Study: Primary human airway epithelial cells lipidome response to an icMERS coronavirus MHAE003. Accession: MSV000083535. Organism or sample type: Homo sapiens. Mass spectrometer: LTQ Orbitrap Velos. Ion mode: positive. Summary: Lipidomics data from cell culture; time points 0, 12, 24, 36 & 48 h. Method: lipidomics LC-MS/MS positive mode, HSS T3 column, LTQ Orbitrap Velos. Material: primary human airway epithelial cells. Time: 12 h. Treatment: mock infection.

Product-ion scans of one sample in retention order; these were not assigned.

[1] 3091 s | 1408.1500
685.7802, 25; 686.8691, 38;
703.7922, 784; 704.7932, 1000;
705.7878, 277; 717.8892, 38;
718.8489, 34; 886.8932, 509;
887.8960, 771; 888.8784, 241

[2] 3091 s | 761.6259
184.1608, 395; 347.3478, 22;
431.5056, 35; 506.3688, 60;
507.6769, 31; 536.6876, 20;
552.7723, 25; 575.8228, 54;
576.7633, 1000; 578.1442, 43;
620.8504, 339; 638.8307, 74;
647.8369, 80; 702.9175, 43;
703.9331, 154; 743.5488, 66;
744.1495, 29; 745.0765, 41

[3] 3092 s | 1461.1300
703.7761, 421; 704.8010, 477;
705.8635, 105; 717.9263, 23;
718.9227, 34; 730.7961, 84;
731.7417, 31; 756.8022, 610;
757.7964, 726; 758.7909, 212;
770.8204, 58; 771.8748, 89;
772.8086, 26; 939.8878, 637;
940.9106, 1000; 941.8744, 298;
1401.2030, 20

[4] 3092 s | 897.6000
297.6921, 129; 311.2775, 144;
351.3953, 176; 497.4984, 125;
518.1932, 131; 539.8958, 145;
557.8915, 127; 560.3915, 200;
576.4641, 129; 584.9196, 183;
604.9854, 171; 615.8447, 119;
631.7543, 260; 637.7469, 123;
672.8582, 123; 673.8678, 138;
679.7567, 204; 703.7488, 562;
729.8597, 147; 756.9221, 957;
757.9983, 127; 760.9279, 262;
767.0768, 164; 780.8530, 1000;
784.9943, 358; 785.9266, 295;
787.8435, 186; 815.8531, 243;
825.8395, 173; 839.0067, 186;
844.3940, 474; 854.0818, 167;
869.0238, 254; 873.3990, 304;
879.9858, 944; 880.8840, 274

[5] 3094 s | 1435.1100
703.7947, 465; 704.8199, 491;
705.8536, 120; 717.8881, 21;
718.9419, 26; 730.8015, 614;
731.7997, 739; 732.8065, 180;
744.8075, 70; 745.8214, 76;
746.8199, 20; 913.0472, 48;
913.9158, 730; 914.8864, 1000;
915.8800, 296; 1375.3785, 22

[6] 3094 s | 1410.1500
124.9999, 54; 184.0732, 1000;
185.0769, 212; 186.0775, 123

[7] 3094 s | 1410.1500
686.8846, 28; 687.7968, 24;
703.8821, 404; 704.8635, 991;
705.8519, 1000; 706.8469, 461;
707.8947, 67; 717.9141, 21;
718.8677, 39; 719.8407, 34;
720.9691, 25; 886.9095, 128;
887.9642, 492; 888.9266, 777;
889.9172, 587; 890.9835, 97

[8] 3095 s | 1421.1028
685.8314, 28; 703.7809, 588;
717.7838, 57; 718.7292, 708;
732.8018, 67; 901.7915, 1000

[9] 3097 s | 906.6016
241.3064, 375; 273.3339, 199;
309.7977, 514; 310.8792, 365;
327.3032, 241; 345.2969, 329;
355.3240, 258; 356.3176, 190;
429.4141, 440; 482.5560, 464;
543.5133, 248; 547.9104, 171;
587.8360, 447; 612.7587, 429;
622.9805, 271; 630.0046, 336;
635.8279, 294; 646.9334, 321;
666.6932, 177; 669.1876, 560;
669.8118, 126; 726.3574, 183;
730.8535, 283; 739.9897, 553;
758.9418, 171; 785.8052, 198;
793.8818, 148; 810.1561, 205;
832.7703, 156; 849.0015, 897;
850.9517, 394; 871.7216, 392;
872.9456, 210; 887.9552, 776;
889.0048, 868; 890.0000, 1000

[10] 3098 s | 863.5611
310.1602, 26; 520.7677, 84;
521.6504, 324; 522.7004, 34;
538.6221, 58; 539.8123, 142;
554.5884, 32; 555.5852, 27;
577.6382, 28; 579.5781, 36;
583.6090, 79; 603.7814, 377;
605.4913, 35; 607.6969, 49;
624.2074, 20; 683.8516, 34;
686.2725, 27; 719.8365, 25;
726.8739, 46; 730.9961, 34;
731.9086, 78; 732.8582, 252;
762.8660, 28; 828.9469, 26;
844.3641, 39; 845.8059, 1000

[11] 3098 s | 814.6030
184.0315, 191; 185.0547, 23;
310.3025, 22; 460.7701, 25;
551.1920, 25; 627.8099, 173;
628.7410, 256; 629.8203, 1000;
630.6511, 21; 641.7653, 25;
673.8741, 28; 695.8099, 29;
730.8982, 24; 755.7228, 56;
756.8577, 114; 783.7960, 22;
796.8213, 95; 797.9679, 34;
806.6292, 24

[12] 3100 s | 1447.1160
685.8275, 22; 703.7807, 613;
717.8017, 36; 744.7224, 849;
758.7844, 96; 847.9111, 24;
886.9006, 25; 927.1890, 88;
927.8634, 1000; 928.7030, 24

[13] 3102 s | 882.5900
308.2671, 173; 336.4095, 151;
463.6584, 140; 505.5639, 203;
513.8691, 188; 521.7744, 162;
524.6066, 174; 568.4598, 274;
575.7267, 271; 580.4524, 303;
591.6368, 166; 603.8042, 939;
630.5782, 417; 642.9147, 191;
647.6865, 132; 660.8093, 221;
693.9131, 306; 696.6885, 734;
697.5681, 551; 711.0143, 133;
716.9767, 174; 724.6652, 185;
742.8507, 176; 743.8817, 242;
769.9814, 186; 779.0565, 222;
800.3596, 137; 805.9424, 287;
819.7937, 307; 822.6646, 551;
825.0194, 260; 831.9451, 343;
847.7294, 228; 864.0132, 239;
864.8812, 1000; 865.9790, 573

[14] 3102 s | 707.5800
124.9999, 27; 184.0733, 1000;
185.0769, 354; 186.0776, 342;
187.0810, 90

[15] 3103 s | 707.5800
184.1419, 1000; 185.1440, 331;
186.1724, 323; 187.1053, 63;
688.7899, 161; 689.8396, 106

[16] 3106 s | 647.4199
479.2345, 86; 535.2969, 621;
591.3594, 1000; 647.4221, 737

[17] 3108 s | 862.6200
520.7358, 404; 538.7798, 69;
682.9039, 34; 700.9242, 42;
730.8403, 45; 731.8790, 219;
745.8790, 59; 844.8922, 1000

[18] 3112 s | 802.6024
184.1705, 1000; 444.4934, 46;
445.7245, 33; 477.6602, 34;
492.6005, 31; 503.5677, 68;
504.5485, 75; 521.7142, 39;
538.6659, 52; 546.8193, 35;
584.8372, 33; 603.7493, 603;
604.6996, 44; 615.9825, 70;
616.8854, 57; 617.7543, 389;
618.8358, 43; 619.7841, 112;
646.6057, 30; 647.6586, 168;
661.9642, 37; 683.7838, 162;
690.8716, 172; 704.8156, 48;
715.6907, 50; 726.6687, 56;
731.2681, 48; 743.0880, 156;
743.7583, 575; 744.9237, 200;
753.8999, 33; 766.9586, 94;
768.9382, 130; 784.2664, 42;
785.0242, 673; 785.9377, 128

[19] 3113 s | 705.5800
184.0732, 1000; 185.0769, 251;
186.0776, 115

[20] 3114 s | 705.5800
184.1225, 1000; 185.0900, 354;
186.0737, 111; 686.7051, 61;
687.8057, 170

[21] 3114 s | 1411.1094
703.8590, 41; 704.8751, 94;
705.9724, 92; 706.8097, 1000;
707.8004, 122; 708.8207, 71;
720.8232, 149; 889.9479, 110;
890.9165, 148; 891.9182, 129;
892.9075, 24; 1353.5032, 29

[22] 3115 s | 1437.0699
706.7225, 973; 707.7427, 324;
720.7698, 129; 721.7767, 47;
730.7535, 1000; 731.7584, 394;
732.7367, 34; 744.7631, 155;
745.8010, 61; 889.8250, 58;
913.8079, 64; 914.9597, 40;
915.8704, 28; 1377.4225, 45;
1378.3542, 34

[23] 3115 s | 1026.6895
522.7537, 197; 540.7377, 1000;
701.8156, 23; 702.7980, 244;
863.4147, 35; 864.8534, 391;
1008.9930, 47

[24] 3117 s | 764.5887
578.7135, 153; 579.7640, 83;
580.7329, 377; 624.6160, 34;
667.6958, 36; 706.9054, 105;
707.7897, 1000; 708.4365, 25;
747.8444, 44

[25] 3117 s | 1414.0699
706.8042, 892; 707.7799, 1000;
708.7775, 238; 720.7816, 122;
721.7971, 162; 722.7780, 39;
889.8282, 49; 890.8998, 68;
891.9551, 21; 1354.3392, 52

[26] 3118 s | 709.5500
184.1255, 1000; 185.0941, 364;
186.0901, 151

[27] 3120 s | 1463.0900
706.7599, 750; 707.7438, 260;
720.8216, 110; 721.8187, 53;
730.8347, 27; 731.8085, 51;
732.8364, 36; 756.7956, 1000;
757.7834, 386; 770.7945, 146;
771.8167, 40; 889.8978, 49;
939.9504, 53; 940.8708, 29;
1403.3906, 35; 1404.3684, 45

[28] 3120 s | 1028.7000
522.8181, 132; 523.7220, 215;
524.7356, 136; 540.7681, 599;
541.7330, 1000; 542.7000, 860;
543.4679, 40; 702.6552, 101;
703.8481, 190; 704.7456, 300;
705.4329, 41; 864.8298, 132;
865.9287, 288; 866.9119, 734;
905.4714, 22; 915.9562, 25;
930.0093, 21; 997.0045, 60;
1011.0323, 142; 1011.9536, 22;
1014.5957, 20

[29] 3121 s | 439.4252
98.0962, 47; 115.1137, 1000;
140.1140, 62; 153.1497, 120;
171.1848, 672; 172.0163, 27;
185.1512, 587; 200.2401, 347;
310.3603, 51; 383.4693, 53;
411.6794, 49; 420.4909, 54;
422.5134, 23

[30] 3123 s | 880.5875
227.2701, 1000; 229.2769, 94;
277.2144, 88; 387.3167, 103;
442.5296, 113; 518.7078, 83;
526.6996, 131; 556.7976, 215;
564.5288, 78; 576.9629, 150;
587.7632, 74; 601.8896, 142;
604.7162, 151; 609.7183, 109;
614.4870, 166; 625.5055, 156;
640.5437, 138; 707.8939, 120;
709.0194, 78; 709.8019, 129;
721.2919, 107; 723.8857, 87;
728.9209, 172; 751.8257, 164;
761.7198, 83; 767.8302, 74;
769.3090, 187; 773.8687, 79;
804.8607, 241; 821.0081, 160;
822.8094, 123; 845.7756, 145;
847.9828, 190; 848.8635, 162;
862.8264, 519; 863.5464, 184

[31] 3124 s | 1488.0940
706.7361, 827; 707.7077, 41;
720.7698, 102; 730.7153, 54;
731.7844, 54; 744.8904, 24;
756.7524, 75; 757.8987, 86;
758.7809, 25; 780.9203, 23;
781.8513, 51; 782.7817, 1000;
783.7766, 36; 796.7932, 154;
889.9120, 44; 965.8859, 60;
1429.4717, 49

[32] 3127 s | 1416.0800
124.9997, 38; 184.0731, 1000;
185.0767, 211; 186.0774, 101

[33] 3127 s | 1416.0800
706.7905, 423; 707.7611, 944;
708.7533, 1000; 709.7383, 493;
710.7374, 64; 720.7832, 52;
721.7496, 137; 722.7843, 149;
723.7876, 59; 890.8768, 37;
891.8362, 68; 892.8328, 39;
1355.7706, 25; 1356.3944, 59;
1357.4098, 20

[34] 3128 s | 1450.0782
706.7298, 985; 707.6548, 23;
720.7674, 134; 744.7395, 1000;
745.8820, 29; 758.7844, 168;
889.7538, 55; 927.8915, 59;
1391.3181, 67

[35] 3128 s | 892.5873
310.1127, 200; 441.5157, 225;
474.7812, 251; 475.8464, 223;
528.8496, 209; 530.7678, 344;
554.7909, 234; 583.6514, 283;
585.7816, 199; 587.8010, 291;
600.1687, 166; 602.6763, 184;
603.7367, 178; 632.8489, 473;
698.9584, 258; 706.9435, 421;
707.9102, 283; 711.5931, 179;
722.7992, 235; 724.8992, 458;
756.1418, 206; 759.9014, 180;
769.6088, 198; 811.7155, 202;
816.1462, 337; 833.0806, 317;
841.4652, 214; 847.0391, 171;
848.8545, 329; 852.9039, 344;
857.1769, 170; 858.1045, 225;
861.0332, 676; 874.4406, 745;
875.1140, 1000; 875.8285, 233

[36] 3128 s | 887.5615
96.8669, 78; 184.0732, 1000;
287.2386, 157; 319.8515, 82;
341.3049, 181; 381.2816, 93;
396.0309, 96; 454.2326, 79;
595.9132, 86; 667.1841, 91;
709.3821, 92; 776.9972, 100;
786.8672, 91; 790.8881, 91

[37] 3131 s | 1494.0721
706.8126, 911; 707.8011, 985;
708.8217, 392; 709.7023, 215;
710.8381, 135; 720.7499, 192;
724.8320, 53; 731.0029, 206;
731.9111, 67; 745.0531, 41;
762.9682, 44; 763.8759, 153;
764.7679, 41; 777.8781, 64;
782.8182, 80; 783.8166, 90;
784.8943, 174; 785.8162, 294;
786.8405, 1000; 787.8378, 851;
788.8901, 420; 791.0753, 34;
799.8832, 53; 800.8472, 31;
801.8613, 38; 802.9574, 181;
889.9371, 75; 890.9589, 98;
970.8260, 112; 973.9818, 71;
1140.9264, 99; 1234.6768, 53;
1334.4974, 46; 1434.5325, 43;
1435.5940, 222; 1475.8422, 74

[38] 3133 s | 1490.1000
706.7657, 688; 707.7631, 684;
708.8126, 146; 720.8289, 100;
721.7620, 136; 782.8401, 852;
783.8054, 1000; 784.7953, 228;
796.8892, 101; 797.8256, 155;
798.8495, 23; 889.8175, 39;
890.8934, 42; 966.0260, 42;
967.0173, 68; 1430.4424, 81;
1431.4351, 44

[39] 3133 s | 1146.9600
309.3629, 153; 344.2672, 159;
361.3875, 129; 363.4227, 35;
428.5062, 67; 561.6602, 394;
572.4115, 180; 586.9483, 70;
603.6772, 154; 613.4700, 166;
629.7060, 514; 633.4590, 81;
685.8344, 57; 706.8464, 242;
707.8139, 1000; 708.9459, 141;
730.8138, 77; 732.8639, 119;
841.9697, 98; 852.8270, 236;
886.7872, 64; 889.5024, 205;
961.0635, 157; 963.4841, 68;
972.8788, 232; 987.7488, 54;
993.0642, 84; 1007.8496, 308;
1027.9646, 188; 1030.1351, 93;
1035.2083, 841; 1055.2214, 124;
1061.6500, 226; 1089.2983, 428;
1103.4252, 113; 1129.0469, 499

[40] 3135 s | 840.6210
184.1203, 568; 363.3814, 30;
476.7724, 38; 478.5357, 32;
556.5554, 39; 585.8909, 51;
591.6587, 29; 600.7204, 25;
603.8756, 31; 613.7863, 31;
631.8248, 53; 653.7328, 77;
654.9188, 129; 655.8416, 1000;
656.7446, 48; 657.8173, 31;
673.9817, 23; 707.8324, 154;
708.8657, 154; 709.8397, 532;
712.8785, 28; 727.0927, 30;
727.8373, 83; 728.8564, 124;
764.9187, 45; 767.0312, 24;
772.4738, 40; 780.7694, 40;
781.7047, 83; 782.7826, 187;
793.8481, 28; 805.9857, 34;
808.8306, 45; 822.9298, 288;
823.8774, 112; 829.4926, 35
